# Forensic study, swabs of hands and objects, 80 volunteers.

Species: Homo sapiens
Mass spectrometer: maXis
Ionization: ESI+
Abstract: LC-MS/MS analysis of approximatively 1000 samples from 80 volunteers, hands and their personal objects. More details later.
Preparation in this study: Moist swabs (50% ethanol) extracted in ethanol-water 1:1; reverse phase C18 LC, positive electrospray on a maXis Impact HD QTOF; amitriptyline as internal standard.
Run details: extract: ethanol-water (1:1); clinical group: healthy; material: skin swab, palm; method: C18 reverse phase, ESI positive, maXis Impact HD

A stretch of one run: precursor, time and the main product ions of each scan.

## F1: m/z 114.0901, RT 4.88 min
100.022 13.0, 100.943 17.4, 114.093 100.0

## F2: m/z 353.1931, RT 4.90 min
126.098 18.2, 139.105 19.6, 152.022 24.7, 155.109 20.9, 157.113 17.6, 165.124 17.9, 169.076 17.6, 177.017 18.6, 201.054 18.9, 222.051 20.9, 223.825 26.7, 229.090 22.6, 260.172 20.9, 265.095 20.3, 265.169 27.4, 270.047 18.6, 270.711 21.6, 273.265 18.6, 275.161 18.9, 278.064 21.3, 292.167 19.3, 309.180 22.0, 311.972 20.9, 322.180 20.9, 322.666 18.2, 346.164 20.6, 351.219 28.4, 353.195 100.0

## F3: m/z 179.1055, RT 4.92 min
91.052 9.8, 97.993 11.3, 98.099 9.6, 119.047 14.9, 123.040 13.9, 123.060 16.6, 123.107 11.3, 129.032 5.0, 130.048 12.3, 131.082 13.4, 133.060 12.1, 157.031 16.1, 158.972 3.5, 161.096 14.4, 166.057 17.4, 166.075 15.1, 168.059 17.4, 179.104 100.0

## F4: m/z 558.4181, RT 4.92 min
117.094 82.5, 131.064 37.3, 145.062 44.1, 155.099 41.8, 161.095 37.8, 168.110 41.2, 177.100 66.1, 181.186 40.1, 185.090 38.4, 193.117 49.7, 211.088 41.2, 215.088 39.0, 232.132 40.7, 245.059 38.4, 295.182 37.8, 337.173 59.3, 373.187 60.4, 397.218 43.5, 408.215 41.8, 415.212 62.7, 496.296 47.5, 504.393 38.4, 541.384 100.0, 541.398 46.3, 551.318 37.8, 556.268 39.6, 556.854 37.8, 558.410 88.7

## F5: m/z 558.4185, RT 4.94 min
102.063 46.8, 125.095 37.2, 133.085 65.4, 151.119 41.5, 155.106 36.7, 166.091 36.7, 175.132 58.5, 177.107 100.0, 180.085 45.8, 227.120 58.5, 231.152 36.2, 232.139 40.4, 239.179 42.0, 263.145 36.2, 300.206 38.8, 306.142 37.2, 313.177 42.0, 366.378 54.8, 368.115 36.7, 368.241 43.1, 397.212 59.6, 495.144 35.6, 506.739 38.8, 513.578 37.2, 531.522 38.3, 542.386 70.2, 544.719 46.8, 558.425 48.4

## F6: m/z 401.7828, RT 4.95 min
77.961 34.8, 93.074 58.0, 109.102 37.7, 129.100 40.6, 153.124 54.3, 163.076 37.0, 167.060 42.7, 171.151 46.4, 182.067 60.9, 195.149 49.3, 211.156 52.2, 227.120 37.7, 233.115 34.8, 234.112 49.3, 264.118 47.1, 269.189 38.4, 270.242 45.7, 271.110 55.8, 279.079 39.8, 310.211 39.1, 322.205 40.6, 326.199 50.0, 328.249 38.4, 340.227 44.9, 367.208 38.4, 368.356 37.7, 370.224 34.8, 401.781 100.0

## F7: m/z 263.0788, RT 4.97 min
85.067 5.7, 95.085 6.2, 109.901 5.6, 110.039 5.3, 132.046 5.3, 143.996 5.9, 145.076 4.5, 158.046 4.6, 177.165 6.3, 190.063 4.9, 191.073 7.3, 206.088 4.2, 206.094 5.2, 207.146 7.1, 208.083 6.0, 209.777 4.9, 216.069 5.4, 217.078 4.2, 219.092 7.8, 225.040 4.2, 225.073 4.8, 234.073 4.7, 235.082 12.7, 236.063 5.2, 245.062 4.1, 251.111 4.7, 261.071 6.2, 263.080 100.0

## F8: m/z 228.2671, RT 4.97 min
84.968 13.8, 93.066 12.8, 97.065 3.8, 97.985 9.0, 98.107 13.0, 101.031 23.0, 101.061 14.6, 114.970 9.0, 121.099 15.1, 133.115 12.3, 149.010 11.3, 160.029 12.0, 163.145 9.7, 163.931 15.3, 167.048 20.5, 167.074 11.8, 186.998 9.5, 187.139 12.8, 199.081 16.9, 201.093 18.7, 201.946 18.4, 201.985 10.7, 204.958 12.0, 209.156 13.3, 224.117 11.8, 228.267 100.0

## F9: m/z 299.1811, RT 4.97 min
85.102 20.0, 92.030 26.3, 92.060 22.1, 95.081 17.2, 109.103 16.5, 125.060 22.1, 140.080 24.6, 144.981 28.4, 145.105 16.8, 153.117 16.1, 173.114 19.3, 185.119 20.7, 191.175 20.0, 201.133 22.1, 202.070 22.5, 203.055 15.1, 229.192 16.8, 241.172 21.1, 251.171 16.8, 253.204 16.5, 254.119 17.2, 257.250 16.1, 275.125 19.7, 275.257 17.9, 281.125 17.2, 289.137 23.9, 297.252 15.4, 299.184 100.0

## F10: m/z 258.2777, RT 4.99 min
81.997 11.5, 90.090 7.8, 134.841 6.9, 149.042 7.1, 162.050 9.5, 167.020 9.7, 174.080 10.4, 209.035 11.1, 216.083 11.5, 223.216 1.8, 241.114 8.0, 248.102 3.1, 248.124 8.9, 250.139 10.0, 258.278 100.0

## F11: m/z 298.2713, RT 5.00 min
83.048 31.8, 95.083 28.1, 97.100 30.2, 102.093 35.9, 125.062 28.1, 133.065 30.2, 160.999 32.8, 189.165 35.4, 190.173 36.5, 210.175 28.1, 218.116 47.9, 229.090 37.0, 231.053 28.1, 232.109 32.8, 235.251 27.6, 249.187 29.2, 251.061 28.6, 257.245 31.2, 260.226 27.6, 263.099 32.8, 267.128 32.3, 278.246 30.2, 279.036 31.8, 279.218 34.4, 280.263 100.0, 282.246 34.9, 293.058 31.2, 298.270 91.2

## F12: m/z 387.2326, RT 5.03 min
93.066 4.0, 147.041 3.7, 157.086 4.4, 168.049 4.4, 183.034 3.7, 186.053 4.3, 193.104 3.9, 200.060 4.8, 215.047 3.7, 217.125 4.0, 227.066 4.1, 245.121 4.1, 245.177 3.8, 263.250 3.6, 268.266 3.8, 278.146 3.7, 297.243 4.2, 307.142 4.4, 322.166 3.8, 325.855 3.7, 339.275 4.4, 340.330 3.7, 341.064 3.6, 353.193 4.2, 366.181 3.6, 369.165 3.8, 385.203 3.7, 387.234 100.0

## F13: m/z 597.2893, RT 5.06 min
89.057 9.6, 89.073 11.0, 99.084 9.4, 102.066 11.6, 124.081 10.2, 146.095 10.5, 166.088 21.4, 168.111 11.0, 188.092 11.5, 190.113 20.6, 221.151 9.7, 227.121 17.2, 233.109 11.2, 234.185 9.9, 265.176 10.5, 271.172 9.6, 309.173 9.6, 369.383 9.7, 380.910 9.7, 409.194 18.2, 410.069 21.1, 462.722 10.2, 485.208 10.8, 501.255 10.2, 553.529 9.9, 564.262 11.8, 595.343 20.9, 597.288 100.0

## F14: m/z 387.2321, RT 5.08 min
129.050 12.3, 132.062 9.3, 132.998 9.0, 133.124 8.4, 135.090 9.2, 135.127 9.0, 149.092 9.3, 153.095 8.7, 173.080 8.6, 177.096 8.4, 203.150 9.0, 253.134 9.6, 261.225 8.9, 265.130 7.6, 289.015 7.5, 292.204 8.9, 293.207 8.7, 297.248 8.6, 304.090 8.1, 318.664 10.6, 327.000 8.1, 336.165 8.6, 352.192 8.4, 363.238 9.5, 371.209 7.8, 377.175 8.7, 377.233 7.9, 387.235 100.0

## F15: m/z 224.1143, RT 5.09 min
95.085 23.7, 104.026 27.2, 119.082 21.4, 126.044 7.0, 139.056 34.3, 141.956 16.7, 143.095 14.0, 148.012 17.5, 148.063 25.3, 149.020 13.6, 161.061 95.3, 161.107 4.7, 171.132 18.7, 184.916 4.7, 188.128 14.8, 194.975 18.7, 201.048 25.3, 202.103 26.5, 202.123 11.7, 204.132 5.4, 207.045 18.7, 207.139 16.3, 213.098 18.3, 216.241 18.3, 224.114 100.0

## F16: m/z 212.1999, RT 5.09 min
102.097 38.4, 111.086 28.1, 111.111 32.3, 134.098 10.4, 135.095 32.3, 143.996 32.9, 149.054 37.8, 153.055 29.3, 157.018 34.8, 161.069 39.0, 162.002 12.2, 165.162 25.0, 167.032 32.9, 170.145 37.2, 185.038 7.9, 188.092 36.0, 195.137 23.2, 200.085 36.0, 204.033 26.8, 212.202 100.0

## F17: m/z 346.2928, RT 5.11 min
93.070 9.8, 105.066 9.6, 111.042 11.2, 119.079 9.5, 139.100 9.2, 155.064 7.3, 177.159 7.3, 183.033 10.6, 193.131 10.5, 207.005 7.4, 211.100 8.6, 217.124 7.3, 221.043 7.9, 227.199 100.0, 228.100 7.4, 228.196 7.1, 229.785 7.1, 231.267 8.0, 240.224 7.9, 249.167 8.5, 279.104 8.6, 280.142 8.5, 284.266 8.7, 302.182 7.4, 305.186 8.6, 315.661 7.4, 344.308 11.8, 346.292 25.1

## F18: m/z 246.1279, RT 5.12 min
100.991 14.5, 131.118 15.3, 139.055 22.7, 142.018 15.6, 151.116 16.9, 153.119 14.5, 155.142 30.3, 171.137 27.1, 173.155 15.3, 174.067 14.5, 183.077 21.3, 184.073 17.8, 189.044 13.7, 193.155 14.8, 199.147 22.4, 204.100 16.4, 205.004 16.1, 206.085 16.1, 207.053 15.0, 210.111 15.3, 222.115 17.8, 229.179 26.0, 230.068 14.2, 231.043 13.7, 233.071 16.9, 234.017 15.6, 234.111 18.3, 246.128 100.0

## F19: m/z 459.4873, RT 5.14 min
109.102 14.5, 115.073 5.9, 134.098 6.7, 177.088 6.0, 193.048 5.9, 225.111 5.5, 230.023 6.8, 230.247 100.0, 230.280 6.4, 231.252 8.6, 232.256 6.1, 245.059 5.5, 257.173 5.9, 274.192 6.5, 289.117 6.7, 291.155 6.9, 292.163 5.6, 300.142 6.1, 301.096 5.6, 317.122 6.8, 328.137 5.6, 337.212 7.0, 346.670 5.6, 387.244 6.0, 403.242 6.5, 445.255 6.3, 457.169 5.6, 459.486 35.6

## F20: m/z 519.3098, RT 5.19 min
99.989 25.8, 121.099 27.5, 124.074 34.9, 133.083 24.9, 151.009 27.5, 163.107 28.4, 193.161 27.5, 213.023 29.7, 227.045 28.4, 227.134 37.5, 230.108 27.5, 249.052 26.6, 263.117 26.2, 267.189 25.8, 269.074 25.8, 276.084 28.0, 295.171 30.6, 329.218 25.3, 356.240 28.4, 375.235 28.0, 430.278 25.8, 451.176 27.1, 463.226 26.2, 498.490 25.3, 498.987 49.8, 511.484 27.5, 517.297 36.7, 519.314 100.0

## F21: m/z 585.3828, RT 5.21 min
89.057 14.4, 108.067 13.8, 139.074 14.4, 166.090 14.2, 171.137 100.0, 177.115 13.6, 185.051 15.9, 191.141 15.7, 210.140 14.4, 221.129 16.5, 227.130 27.0, 234.157 14.6, 238.162 13.6, 250.824 14.2, 265.168 14.9, 267.133 17.2, 293.105 15.1, 303.227 13.8, 309.865 14.0, 337.190 18.8, 365.127 13.8, 366.694 14.2, 531.760 14.4, 536.354 15.9, 544.984 15.9, 547.395 16.9, 554.478 15.1, 571.315 20.1

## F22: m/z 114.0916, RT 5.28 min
79.833 17.2, 86.335 22.8, 91.594 16.7, 108.847 15.9, 114.093 100.0

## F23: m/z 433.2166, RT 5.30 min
83.956 23.7, 97.100 31.2, 105.069 23.7, 119.085 26.9, 133.067 40.5, 135.078 24.7, 147.061 23.3, 148.135 21.5, 155.109 23.3, 183.101 20.8, 199.161 20.8, 217.142 30.5, 223.100 20.4, 233.179 21.1, 239.047 20.4, 264.891 26.2, 281.165 25.1, 319.172 22.6, 331.144 22.2, 349.198 30.5, 350.251 21.1, 357.224 21.9, 373.175 21.9, 379.240 21.9, 412.274 20.4, 415.264 55.9, 431.318 24.0, 433.221 100.0

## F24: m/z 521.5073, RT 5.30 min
99.082 42.8, 121.099 37.9, 125.099 47.2, 136.053 40.4, 141.034 42.8, 159.070 37.3, 171.136 63.3, 185.149 37.9, 188.092 39.7, 221.082 44.7, 223.103 37.3, 231.112 37.3, 231.135 41.6, 259.179 39.7, 320.993 39.1, 328.217 38.5, 341.258 41.0, 377.210 38.5, 395.990 40.4, 412.177 37.9, 425.734 43.5, 464.717 39.1, 475.293 38.5, 499.512 43.5, 515.219 41.6, 519.280 52.8, 519.327 100.0, 519.954 41.6

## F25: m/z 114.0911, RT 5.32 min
96.096 15.8, 106.197 22.6, 114.089 100.0

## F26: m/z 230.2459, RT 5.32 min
86.064 35.9, 121.095 29.7, 143.994 67.6, 175.118 37.2, 196.107 26.2, 197.119 17.9, 201.009 54.5, 211.167 48.3, 212.229 46.2, 213.906 28.3, 230.242 100.0

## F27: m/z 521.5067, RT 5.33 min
89.062 54.7, 97.104 53.0, 102.069 66.7, 109.098 61.5, 131.070 62.4, 149.129 53.8, 165.085 57.2, 166.086 100.0, 167.066 61.5, 171.140 57.2, 191.116 65.8, 193.151 58.1, 233.115 52.1, 248.118 59.0, 307.177 75.2, 314.692 62.4, 330.114 57.2, 337.720 61.5, 384.211 54.7, 414.299 63.2, 438.265 53.8, 467.283 53.0, 470.300 58.1, 495.296 58.1, 498.491 65.8, 507.492 73.5, 519.283 73.5, 519.335 68.4

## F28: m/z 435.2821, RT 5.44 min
101.057 24.1, 107.092 23.0, 109.069 21.3, 119.084 21.6, 121.036 68.5, 123.076 26.6, 124.123 20.9, 133.060 21.3, 135.080 20.2, 176.935 25.2, 229.286 20.2, 249.162 22.7, 253.144 27.0, 261.171 22.3, 305.107 21.3, 340.130 29.1, 341.135 23.8, 341.218 31.2, 357.247 24.8, 382.154 22.3, 383.257 21.6, 384.192 29.8, 392.288 23.0, 396.235 23.8, 415.177 22.7, 417.280 66.3, 418.275 28.7, 435.280 100.0

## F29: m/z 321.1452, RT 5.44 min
81.033 41.0, 107.085 37.5, 121.103 77.1, 123.083 41.0, 133.060 51.4, 147.080 39.6, 165.060 38.9, 165.088 37.5, 166.129 52.1, 170.075 41.0, 171.079 52.8, 173.062 45.8, 176.085 93.8, 193.093 47.2, 196.095 40.3, 205.088 40.3, 209.052 45.8, 228.125 54.9, 231.177 37.5, 241.126 44.4, 248.156 43.1, 249.090 37.5, 250.142 44.4, 251.099 50.7, 259.165 60.4, 283.286 100.0, 287.092 38.2, 319.299 38.2

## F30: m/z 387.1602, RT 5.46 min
107.085 17.7, 125.093 14.6, 127.097 17.7, 133.119 16.6, 136.078 16.0, 136.916 24.4, 172.944 27.8, 190.955 24.4, 207.025 14.9, 209.811 14.9, 217.160 15.5, 229.120 15.7, 243.110 14.9, 253.976 17.4, 277.202 19.4, 298.679 19.1, 314.141 25.0, 341.124 100.0, 342.136 17.4, 359.143 27.5, 364.144 14.9, 364.182 17.1, 369.213 14.6, 369.240 28.9, 373.324 16.3, 377.163 19.4, 382.161 15.2, 385.224 18.0

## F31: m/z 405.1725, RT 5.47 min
115.854 34.3, 121.099 32.5, 135.121 43.2, 136.074 33.1, 143.107 37.3, 177.112 39.6, 189.127 29.6, 190.952 37.9, 193.114 30.8, 211.927 32.0, 219.124 31.4, 227.105 49.7, 269.146 30.8, 288.157 29.6, 298.150 30.2, 301.164 36.1, 313.948 32.5, 324.335 37.9, 333.285 36.1, 341.126 100.0, 342.132 45.6, 364.145 58.0, 364.172 32.0, 377.152 29.6, 382.157 36.7, 387.248 33.7, 399.144 32.0, 403.225 29.6

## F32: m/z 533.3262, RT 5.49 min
81.067 8.1, 89.060 7.8, 111.082 7.3, 111.115 9.3, 146.095 8.5, 147.053 7.4, 151.153 8.3, 168.103 9.9, 177.112 16.2, 191.106 7.8, 195.097 8.6, 195.122 8.2, 199.167 9.1, 210.111 8.5, 213.026 7.8, 219.795 10.2, 234.139 7.4, 235.208 7.7, 239.160 7.4, 244.224 8.2, 249.146 7.3, 267.202 8.0, 327.249 9.4, 361.199 7.6, 392.760 7.4, 475.777 7.8, 508.532 8.1, 533.322 100.0

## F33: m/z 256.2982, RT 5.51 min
86.105 19.9, 110.057 12.0, 113.092 12.5, 123.084 12.8, 124.052 5.4, 145.117 14.8, 157.100 11.2, 185.906 8.2, 199.944 16.3, 212.107 20.7, 219.200 12.2, 220.146 9.4, 237.212 9.2, 240.234 14.8, 256.298 100.0

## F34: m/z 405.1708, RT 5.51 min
99.082 35.3, 121.049 31.4, 131.977 37.3, 136.921 35.9, 190.952 31.4, 211.930 62.1, 230.093 35.9, 231.990 41.8, 239.095 35.9, 270.233 32.0, 296.090 34.0, 301.202 42.5, 302.203 48.4, 303.158 34.6, 323.116 69.3, 341.128 41.8, 342.184 35.9, 343.126 34.6, 359.145 100.0, 361.153 34.6, 364.007 39.9, 364.140 32.0, 367.151 41.2, 382.155 47.1, 383.151 30.7, 385.235 30.7, 386.247 43.8, 401.168 32.0

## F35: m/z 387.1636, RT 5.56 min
85.102 34.4, 109.088 28.6, 109.102 24.1, 111.078 24.5, 111.999 25.4, 136.924 43.3, 148.121 25.4, 154.930 35.7, 190.952 31.2, 210.883 24.5, 212.898 23.2, 229.144 32.6, 232.121 38.4, 254.252 27.7, 257.109 29.0, 267.234 26.3, 282.268 25.4, 307.110 29.9, 341.124 100.0, 342.122 24.1, 350.166 24.5, 365.199 26.8, 367.875 27.7, 369.230 25.4, 376.673 27.2, 377.158 27.2, 385.223 31.7, 385.298 35.7

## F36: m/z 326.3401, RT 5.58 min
95.086 10.1, 105.032 10.2, 107.081 12.5, 113.096 8.2, 113.138 9.1, 135.113 8.8, 149.069 9.8, 150.104 10.2, 155.114 8.3, 163.117 8.3, 195.045 8.6, 213.165 8.8, 225.118 8.5, 229.078 9.8, 240.230 8.8, 242.056 8.6, 245.190 10.4, 247.089 8.2, 263.227 8.5, 273.143 8.2, 280.266 9.1, 285.166 9.6, 289.066 9.4, 301.092 8.5, 303.671 9.3, 305.159 9.8, 307.246 11.5, 326.343 100.0

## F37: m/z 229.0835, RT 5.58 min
99.080 4.8, 105.035 13.8, 105.110 2.2, 106.047 4.6, 128.913 6.2, 131.989 4.8, 135.116 5.6, 149.059 3.5, 151.038 23.1, 152.037 3.9, 171.124 2.9, 179.001 3.5, 181.944 3.5, 197.029 3.9, 205.102 5.8, 221.038 2.7, 227.081 3.7, 229.083 100.0

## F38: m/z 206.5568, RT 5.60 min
84.979 22.3, 105.033 98.4, 105.052 35.1, 106.038 45.2, 122.083 23.9, 123.940 15.4, 143.986 29.8, 146.095 18.1, 147.121 20.7, 160.989 88.3, 162.012 33.5, 167.042 44.7, 170.062 26.1, 176.911 26.6, 179.003 72.9, 186.170 34.6, 189.089 30.9, 189.223 11.2, 194.970 28.2, 195.051 100.0, 197.010 90.4, 197.951 21.8, 204.053 28.2

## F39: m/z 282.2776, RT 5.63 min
83.049 19.8, 83.086 16.2, 93.072 14.7, 105.073 28.1, 109.098 17.0, 111.074 13.9, 127.113 16.2, 135.120 15.0, 143.060 13.9, 146.115 13.1, 147.116 17.5, 149.061 18.6, 165.124 14.7, 182.193 15.5, 207.068 18.0, 234.078 13.1, 242.149 13.4, 252.262 13.9, 253.264 15.7, 257.183 17.0, 259.080 15.7, 261.045 15.2, 261.235 14.7, 262.792 13.9, 263.238 18.6, 264.115 17.0, 264.266 15.2, 282.275 100.0

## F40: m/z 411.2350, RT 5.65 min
119.106 14.4, 127.113 13.1, 135.042 11.2, 145.103 12.3, 167.104 10.6, 167.145 10.4, 173.106 13.7, 197.149 12.9, 201.144 11.8, 202.142 13.7, 211.107 14.2, 223.067 10.4, 229.144 10.4, 255.169 10.8, 263.028 11.0, 268.117 10.4, 282.186 11.8, 291.171 15.6, 329.147 11.6, 336.180 14.2, 357.168 12.0, 384.223 16.9, 385.128 13.5, 391.147 11.8, 393.261 11.0, 405.229 10.4, 409.252 11.6, 411.238 100.0

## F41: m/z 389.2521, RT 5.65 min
113.134 25.3, 125.099 22.6, 127.105 21.4, 153.091 21.8, 172.098 24.9, 188.133 23.0, 189.115 42.4, 201.147 100.0, 201.178 22.2, 202.155 23.4, 222.133 25.7, 227.131 24.9, 229.134 21.8, 231.062 29.6, 240.272 21.4, 245.140 71.6, 245.174 23.0, 249.253 20.2, 306.195 22.6, 341.681 28.4, 366.131 23.4, 370.174 24.5, 371.239 37.4, 371.294 20.6, 373.229 21.4, 373.264 33.5, 377.960 39.7, 387.232 21.4

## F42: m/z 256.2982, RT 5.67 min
112.083 19.0, 123.113 26.5, 127.042 15.8, 135.118 16.5, 143.108 22.6, 147.051 18.3, 147.082 24.0, 165.991 19.4, 188.182 2.1, 193.126 9.7, 194.124 11.8, 203.845 22.2, 209.196 19.0, 211.130 5.0, 215.059 12.5, 230.865 20.8, 231.032 18.3, 232.148 20.4, 234.069 3.9, 239.047 13.6, 241.064 15.8, 253.869 13.6, 256.298 100.0

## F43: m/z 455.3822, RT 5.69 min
95.081 9.2, 119.088 7.0, 133.085 7.6, 147.044 10.0, 153.083 9.9, 168.136 7.9, 182.150 9.4, 209.110 9.1, 249.172 8.8, 271.179 8.4, 273.153 7.2, 290.203 7.8, 293.223 8.3, 295.253 7.6, 297.173 8.7, 309.162 8.2, 310.211 8.4, 315.108 7.1, 333.140 6.8, 350.309 100.0, 351.313 22.6, 352.310 7.5, 355.194 9.0, 406.169 7.6, 409.071 8.4, 411.301 7.6, 453.769 7.1, 455.381 45.8

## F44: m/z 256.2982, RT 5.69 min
76.079 23.2, 81.074 31.1, 111.115 19.5, 155.136 28.6, 162.942 22.8, 164.114 15.4, 167.102 12.0, 176.064 11.2, 209.147 22.0, 211.159 18.3, 218.098 16.2, 219.145 23.7, 219.198 18.3, 221.071 17.8, 221.100 31.5, 226.997 17.0, 231.113 32.0, 233.167 18.3, 237.237 12.5, 239.166 20.3, 240.241 24.1, 240.839 9.1, 245.074 14.5, 249.306 6.2, 254.204 23.2, 256.296 100.0

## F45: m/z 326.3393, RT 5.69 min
133.097 17.1, 161.130 26.1, 187.017 17.6, 191.180 23.9, 192.179 26.6, 198.872 17.6, 226.210 27.5, 229.063 21.6, 237.126 24.8, 241.067 22.1, 245.064 19.4, 249.218 27.9, 258.252 23.9, 282.296 18.0, 285.159 20.7, 288.151 23.9, 290.176 16.7, 292.231 20.3, 298.154 17.1, 303.051 24.8, 307.204 22.5, 309.232 26.1, 310.236 17.6, 315.069 23.4, 315.154 27.0, 323.130 25.7, 324.323 21.6, 326.339 100.0

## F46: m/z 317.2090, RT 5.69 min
123.085 53.0, 123.115 63.7, 134.050 65.7, 149.057 100.0, 151.072 53.9, 165.121 54.9, 170.098 65.7, 173.139 53.0, 181.124 59.8, 181.159 62.8, 197.128 61.8, 199.124 53.9, 208.217 54.9, 211.147 55.9, 214.095 54.9, 221.186 55.9, 235.098 70.6, 237.065 63.7, 245.109 55.9, 253.112 53.0, 253.196 61.8, 261.144 89.3, 262.151 60.8, 263.111 58.9, 273.232 76.5, 278.154 74.5, 284.173 65.7, 285.172 66.7

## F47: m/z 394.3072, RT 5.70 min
95.085 40.8, 103.047 40.8, 110.067 43.5, 111.073 46.2, 123.041 36.7, 134.098 44.2, 147.116 62.6, 150.029 39.5, 155.071 42.8, 156.077 42.2, 169.143 38.1, 181.135 43.5, 199.077 38.8, 213.006 36.7, 233.079 38.8, 233.161 46.2, 241.123 39.5, 263.853 39.5, 295.230 38.1, 308.240 41.5, 349.341 46.2, 350.229 38.1, 362.341 39.5, 374.162 41.5, 376.770 52.4, 382.106 42.2, 392.198 48.3, 394.310 100.0

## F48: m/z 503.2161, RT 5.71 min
95.050 11.2, 133.085 9.3, 145.124 8.1, 171.103 10.9, 178.114 10.2, 179.858 8.2, 193.150 8.6, 223.112 8.5, 257.170 9.3, 280.262 8.6, 282.272 8.5, 291.783 8.9, 297.146 84.6, 297.193 8.6, 298.153 8.1, 321.142 10.7, 322.205 8.2, 339.155 35.7, 340.165 16.1, 355.206 8.5, 357.183 9.9, 381.166 100.0, 382.172 40.1, 468.194 9.0, 500.752 9.0, 501.233 9.6, 501.340 18.2, 503.215 51.6

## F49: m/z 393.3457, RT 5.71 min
107.087 13.3, 125.093 13.6, 150.128 17.9, 155.100 13.1, 156.078 15.0, 165.027 13.3, 169.040 16.9, 181.092 14.0, 185.113 20.3, 189.108 12.6, 191.186 12.8, 225.049 14.3, 234.118 13.8, 234.154 18.6, 236.891 12.3, 255.197 16.5, 279.165 13.3, 287.185 13.8, 291.043 12.3, 308.079 16.2, 311.014 16.0, 327.195 13.8, 348.190 16.0, 349.656 15.0, 369.165 13.6, 373.248 16.0, 391.199 13.6, 393.347 100.0

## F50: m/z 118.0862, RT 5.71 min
100.019 22.3, 118.087 100.0

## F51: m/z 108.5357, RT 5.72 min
98.511 100.0, 104.040 19.9
